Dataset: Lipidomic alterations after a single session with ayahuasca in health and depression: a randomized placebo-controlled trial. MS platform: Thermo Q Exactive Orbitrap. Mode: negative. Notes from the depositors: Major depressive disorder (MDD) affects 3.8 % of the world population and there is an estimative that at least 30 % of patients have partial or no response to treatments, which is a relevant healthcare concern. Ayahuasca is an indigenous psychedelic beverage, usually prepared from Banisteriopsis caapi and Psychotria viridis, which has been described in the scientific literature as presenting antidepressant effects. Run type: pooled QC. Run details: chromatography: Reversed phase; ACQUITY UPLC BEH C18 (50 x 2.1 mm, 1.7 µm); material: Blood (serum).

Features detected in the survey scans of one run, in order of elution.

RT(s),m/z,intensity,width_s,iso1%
716,311.223,2.7e5,66,-
716,211.059,2.4e5,14,-
716,233.103,2.3e5,22,-
716,427.234,2.0e5,14,-
716,245.176,2.0e5,7,-
716,172.106,1.6e5,5,-
717,627.019,2.7e5,16,-
717,523.256,2.4e5,9,-
717,423.421,2.4e5,6,-
717,287.045,2.1e5,9,-
717,229.144,4.2e5,103,-
717,343.212,3.2e5,47,-
717,323.221,3.1e5,112,-
717,311.150,2.9e5,64,-
717,341.160,2.5e5,32,-
717,424.388,2.2e5,13,-
717,670.574,2.2e5,11,-
717,269.103,2.0e5,5,-
717,447.035,1.9e5,10,-
718,199.134,4.0e5,61,-
718,125.043,2.5e5,19,-
718,165.067,2.4e5,33,-
718,395.353,1.9e5,4,-
718,170.911,1.8e5,4,-
719,389.218,3.9e5,85,-
719,453.395,3.7e5,65,-
719,256.200,3.5e5,89,-
719,457.281,3.4e5,92,-
719,397.162,2.9e5,5,-
719,283.228,2.8e5,49,-
719,396.147,2.7e5,14,-
719,321.156,2.7e5,92,-
719,397.332,2.7e5,53,-
719,371.280,2.6e5,35,-
719,352.213,2.3e5,18,-
719,471.260,2.3e5,7,-
719,166.087,2.2e5,12,-
719,247.119,2.1e5,5,-
719,451.379,2.0e5,6,-
719,353.014,2.0e5,7,-
719,483.174,1.9e5,14,-
720,325.238,4.2e5,87,-
720,461.240,4.0e5,73,-
720,417.250,3.9e5,52,-
720,338.240,3.6e5,107,-
720,340.294,3.4e5,34,-
720,197.963,2.8e5,43,-
720,459.224,2.8e5,19,-
720,127.040,2.7e5,105,-
720,267.124,2.6e5,29,-
720,501.307,2.6e5,19,-
720,369.265,2.4e5,9,-
720,195.103,2.2e5,6,-
720,141.092,1.6e5,6,-
720,333.192,3.5e5,76,-
720,495.442,2.8e5,14,-
720,425.195,2.4e5,12,-
720,281.174,2.4e5,12,-
720,382.341,2.3e5,44,-
720,141.053,2.2e5,6,-
720,353.199,1.7e5,11,-
720,117.056,1.5e5,4,-
721,166.051,4.0e5,125,-
721,429.249,3.7e5,72,-
721,375.239,3.4e5,106,-
721,357.228,3.4e5,75,-
721,439.379,2.5e5,7,-
721,489.191,2.4e5,8,-
721,214.189,2.1e5,25,-
721,261.171,2.0e5,7,-
721,427.306,1.9e5,9,-
721,214.109,1.9e5,6,-
721,400.998,1.8e5,11,-
722,241.181,4.0e5,73,-
722,355.212,2.3e5,10,-
722,369.192,2.2e5,12,-
722,225.150,1.6e5,4,-
722,475.255,4.2e5,82,-
722,294.179,3.7e5,89,-
722,197.118,1.9e5,7,-
723,301.129,3.6e5,121,-
723,327.191,3.6e5,72,-
723,327.145,3.4e5,78,-
723,297.207,2.4e5,27,-
723,419.240,2.3e5,14,-
723,392.156,1.8e5,6,-
723,355.249,1.5e5,4,-
724,391.234,2.3e5,4,-
724,515.322,1.8e5,6,-
724,317.124,1.7e5,5,-
725,315.254,3.0e5,30,-
725,311.127,2.9e5,99,-
725,229.038,2.8e5,4,-
725,253.107,2.7e5,48,-
725,343.140,2.3e5,7,-
725,309.153,2.0e5,14,-
725,341.233,3.9e5,86,-
725,461.276,3.1e5,71,-
726,415.197,3.8e5,95,-
726,367.285,3.4e5,87,-
726,213.077,2.5e5,12,-
726,351.252,2.5e5,17,-
726,343.249,2.5e5,38,-
726,325.166,2.2e5,19,-
726,341.206,2.2e5,12,-
726,509.252,2.1e5,7,-
726,399.275,2.1e5,8,-
726,325.142,1.8e5,9,-
727,216.992,3.5e5,41,-
727,487.291,3.4e5,70,-
727,313.175,3.2e5,93,-
727,489.271,3.2e5,107,-
727,253.143,2.9e5,66,-
727,450.198,2.9e5,7,-
727,477.270,2.4e5,32,-
727,353.270,2.2e5,4,-
727,353.014,2.2e5,19,-
727,172.106,2.2e5,12,-
727,668.603,1.9e5,20,-
727,422.205,1.8e5,6,-
728,383.280,3.5e5,79,-
728,153.092,3.0e5,87,-
728,419.265,3.0e5,78,-
728,475.175,2.8e5,9,-
728,353.343,1.4e5,4,-
728,429.213,4.0e5,87,-
728,271.192,3.9e5,85,-
728,405.213,3.5e5,50,-
728,173.082,3.5e5,117,-
728,202.029,3.4e5,5,-
728,216.994,3.0e5,33,-
728,320.110,2.7e5,63,-
728,355.176,2.7e5,53,-
728,501.307,2.4e5,6,-
728,287.045,2.0e5,12,-
729,399.239,3.3e5,90,-
729,373.223,3.1e5,70,-
729,293.080,2.4e5,9,-
729,245.176,2.1e5,6,-
729,397.200,1.9e5,30,-
729,387.275,1.7e5,6,-
730,319.176,3.6e5,60,-
730,125.995,2.9e5,50,-
730,243.196,2.7e5,45,-
730,214.109,2.6e5,9,-
730,149.061,2.6e5,15,-
730,329.197,2.4e5,36,-
730,150.002,2.3e5,9,-
730,464.016,2.1e5,4,-
730,361.223,3.8e5,75,-
730,211.134,3.7e5,87,-
730,335.127,2.2e5,17,-
730,282.252,2.1e5,15,-
730,229.038,1.7e5,6,-
731,661.548,3.0e5,37,-
731,269.140,2.9e5,100,-
731,353.173,2.8e5,69,-
731,501.271,2.7e5,13,-
731,385.260,2.6e5,60,-
731,287.994,2.0e5,9,-
731,369.265,1.9e5,7,-
732,399.203,3.6e5,90,-
732,433.244,3.3e5,76,-
732,387.166,3.1e5,76,-
732,271.155,3.1e5,90,-
732,425.327,2.7e5,90,-
732,166.087,2.4e5,42,-
732,313.202,2.0e5,15,-
732,194.989,1.9e5,14,-
733,383.144,3.7e5,9,-
733,643.555,3.6e5,117,-
733,200.174,3.5e5,103,-
733,325.201,3.4e5,90,-
733,329.233,3.3e5,95,-
733,561.327,3.0e5,80,-
733,523.255,2.7e5,8,-
733,315.254,2.4e5,9,-
733,360.017,2.2e5,4,-
733,314.168,2.1e5,14,-
733,369.192,2.1e5,7,-
733,327.218,3.1e5,81,-
733,275.114,2.4e5,7,-
733,471.222,2.2e5,6,-
734,255.160,2.8e5,110,-
734,128.035,1.9e5,8,-
734,351.221,1.9e5,8,-
734,369.168,1.8e5,7,-
735,303.145,4.2e5,81,-
735,213.113,4.2e5,74,-
735,229.181,3.2e5,86,-
735,283.118,2.4e5,41,-
735,201.150,2.1e5,7,-
735,391.234,2.1e5,9,-
735,257.212,3.9e5,92,-
735,287.150,3.7e5,113,-
735,183.103,3.5e5,103,-
735,139.076,3.3e5,85,-
735,359.244,3.3e5,77,-
735,531.317,3.0e5,33,-
735,387.275,2.4e5,9,-
